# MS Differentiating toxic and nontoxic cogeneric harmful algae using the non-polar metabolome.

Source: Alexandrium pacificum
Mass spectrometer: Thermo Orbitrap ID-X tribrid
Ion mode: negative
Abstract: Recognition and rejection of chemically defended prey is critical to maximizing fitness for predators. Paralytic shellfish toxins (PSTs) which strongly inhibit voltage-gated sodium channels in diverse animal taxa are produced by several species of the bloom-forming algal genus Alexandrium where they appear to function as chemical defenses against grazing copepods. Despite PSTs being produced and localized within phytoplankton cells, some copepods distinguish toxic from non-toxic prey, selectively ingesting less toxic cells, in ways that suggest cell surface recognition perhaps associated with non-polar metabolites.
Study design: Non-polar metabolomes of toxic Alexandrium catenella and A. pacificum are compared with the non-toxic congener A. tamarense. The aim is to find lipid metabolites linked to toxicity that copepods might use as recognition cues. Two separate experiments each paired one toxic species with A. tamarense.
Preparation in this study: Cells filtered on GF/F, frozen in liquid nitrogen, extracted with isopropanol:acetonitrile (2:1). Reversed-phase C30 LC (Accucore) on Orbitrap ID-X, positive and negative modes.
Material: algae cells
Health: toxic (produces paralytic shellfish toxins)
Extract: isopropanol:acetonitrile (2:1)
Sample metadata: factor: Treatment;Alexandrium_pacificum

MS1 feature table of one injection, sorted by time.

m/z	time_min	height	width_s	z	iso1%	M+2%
741.495	3.17	1.1e6	5	1	39	-
1527.942	3.17	6.5e5	2	1	42	-
675.557	3.17	5.7e5	13	-	-	-
197.808	3.17	5.4e5	3	-	-	-
425.400	3.17	5.2e5	7	-	-	-
553.519	3.17	4.5e5	7	-	-	-
173.436	3.17	4.3e5	4	-	-	-
803.641	3.17	3.6e5	13	-	-	-
199.805	3.17	3.4e5	2	-	-	-
592.539	3.17	3.1e5	3	-	-	-
820.675	3.17	2.9e5	3	-	-	-
481.454	3.17	2.6e5	4	-	-	-
797.615	3.17	2.3e5	8	-	-	-
769.620	3.17	2.1e5	7	-	-	-
666.576	3.18	1.2e6	9	-	-	-
733.599	3.18	6.4e5	11	-	-	-
693.418	3.18	5.2e5	2	-	-	-
195.811	3.18	5.0e5	2	-	-	-
606.518	3.18	4.8e5	25	-	-	-
831.455	3.18	4.3e5	4	-	-	-
661.541	3.18	4.2e5	31	-	-	-
867.657	3.18	2.6e5	10	-	-	-
849.719	3.18	2.5e5	5	-	-	-
610.549	3.18	2.4e5	6	-	-	-
717.495	3.18	2.2e5	4	-	-	-
423.384	3.19	1.5e6	10	1	24	-
607.567	3.19	1.5e6	7	1	39	-
665.463	3.19	1.2e6	6	1	38	-
600.430	3.19	4.4e5	4	-	-	-
664.479	3.19	3.1e5	4	-	-	-
880.697	3.19	2.9e5	12	-	-	-
564.471	3.19	2.7e5	3	-	-	-
891.730	3.19	2.6e5	3	-	-	-
860.590	3.19	2.4e5	5	-	-	-
621.473	3.19	2.3e5	5	-	-	-
666.495	3.20	1.5e6	4	1	42	-
858.574	3.20	3.3e5	4	-	-	-
711.614	3.20	3.2e5	19	-	-	-
981.580	3.20	3.2e5	3	1	56	-
869.611	3.22	2.6e5	3	-	-	-
